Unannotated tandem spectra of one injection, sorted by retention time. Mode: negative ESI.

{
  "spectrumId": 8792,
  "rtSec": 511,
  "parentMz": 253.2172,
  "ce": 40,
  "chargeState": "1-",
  "peak_list": {"63.3027": 1, "253.2171": 100}
}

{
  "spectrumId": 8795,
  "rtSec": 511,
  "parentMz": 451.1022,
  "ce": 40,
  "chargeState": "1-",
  "peak_list": {"78.9577": 6, "253.2171": 60, "254.2205": 100}
}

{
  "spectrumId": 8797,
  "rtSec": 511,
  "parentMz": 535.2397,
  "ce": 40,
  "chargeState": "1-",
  "peak_list": {"61.9871": 40, "78.9576": 30, "83.0569": 5, "152.9949": 20, "154.1703": 5, "196.0378": 4, "217.8854": 35, "217.9127": 24, "219.9934": 5, "227.2009": 13, "253.2169": 100, "450.2644": 21, "535.2366": 29}
}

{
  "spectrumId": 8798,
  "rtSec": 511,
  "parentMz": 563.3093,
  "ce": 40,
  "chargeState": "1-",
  "peak_list": {"54.9459": 7, "78.9578": 57, "110.9745": 15, "112.9842": 15, "116.9273": 23, "152.9949": 100, "217.8409": 9, "217.8809": 38, "217.9211": 16, "217.9546": 10, "224.8276": 12, "227.2012": 22, "253.2171": 62, "310.7386": 9, "491.8861": 10, "563.3092": 51}
}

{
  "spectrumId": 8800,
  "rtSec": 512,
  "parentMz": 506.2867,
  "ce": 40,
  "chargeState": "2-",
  "peak_list": {"76.3731": 16, "78.9579": 53, "87.7336": 16, "119.8097": 16, "152.9953": 68, "196.8947": 18, "213.5199": 20, "218.1515": 19, "218.1852": 89, "218.2248": 26, "218.7635": 24, "218.7862": 78, "218.8082": 56, "227.1992": 100, "236.5260": 20, "239.2675": 18, "253.2177": 66, "255.2324": 44, "267.2327": 61, "268.2359": 21, "438.2667": 47, "506.2930": 67, "633.9022": 18}
}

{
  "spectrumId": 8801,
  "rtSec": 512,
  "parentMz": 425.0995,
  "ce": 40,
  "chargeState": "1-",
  "peak_list": {"78.9578": 23, "140.0105": 7, "196.0371": 12, "227.2012": 100, "228.2046": 84}
}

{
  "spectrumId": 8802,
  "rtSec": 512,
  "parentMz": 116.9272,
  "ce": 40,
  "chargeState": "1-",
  "peak_list": {"99.9246": 19, "100.9246": 4, "116.9276": 100}
}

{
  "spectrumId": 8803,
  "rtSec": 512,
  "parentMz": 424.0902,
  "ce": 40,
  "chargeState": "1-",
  "peak_list": {"78.9578": 13, "140.0106": 5, "196.0371": 9, "227.2013": 100}
}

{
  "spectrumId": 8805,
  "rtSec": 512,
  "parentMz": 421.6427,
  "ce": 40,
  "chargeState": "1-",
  "peak_list": {"56.0042": 9, "78.9578": 59, "96.9684": 14, "113.0218": 10, "144.9392": 9, "150.0224": 8, "152.9950": 67, "223.8391": 13, "223.8635": 34, "225.1861": 32, "253.2169": 100, "290.8995": 10, "340.9812": 11, "400.9954": 10}
}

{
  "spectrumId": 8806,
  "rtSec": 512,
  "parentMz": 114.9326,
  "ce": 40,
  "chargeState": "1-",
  "peak_list": {"97.9299": 6, "99.9246": 100, "114.9329": 35}
}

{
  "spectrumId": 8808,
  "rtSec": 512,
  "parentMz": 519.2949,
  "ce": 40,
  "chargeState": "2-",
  "peak_list": {"78.9578": 5, "152.9951": 4, "253.2169": 44, "254.2204": 100, "267.2328": 8, "451.2654": 67}
}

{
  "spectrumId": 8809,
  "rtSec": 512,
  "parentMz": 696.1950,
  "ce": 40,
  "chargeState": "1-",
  "peak_list": {"78.9578": 23, "112.9842": 44, "135.0222": 9, "196.0364": 21, "224.8145": 10, "224.8384": 10, "227.2007": 100, "354.3059": 8, "424.2496": 44, "489.1233": 9, "492.2325": 41}
}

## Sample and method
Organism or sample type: Edwardsiella tarda
Instrument: Agilent 6470A
This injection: time: 5 h; material: Bacterial cells; strain: ATCC 15947; medium: M9 minimal medium; treatment: exogenous L-arginine; chromatography: Normal phase; Agilent ZORBAX Eclipse Plus C18 (100 x 2.1 mm, 3.5 µm)
Title: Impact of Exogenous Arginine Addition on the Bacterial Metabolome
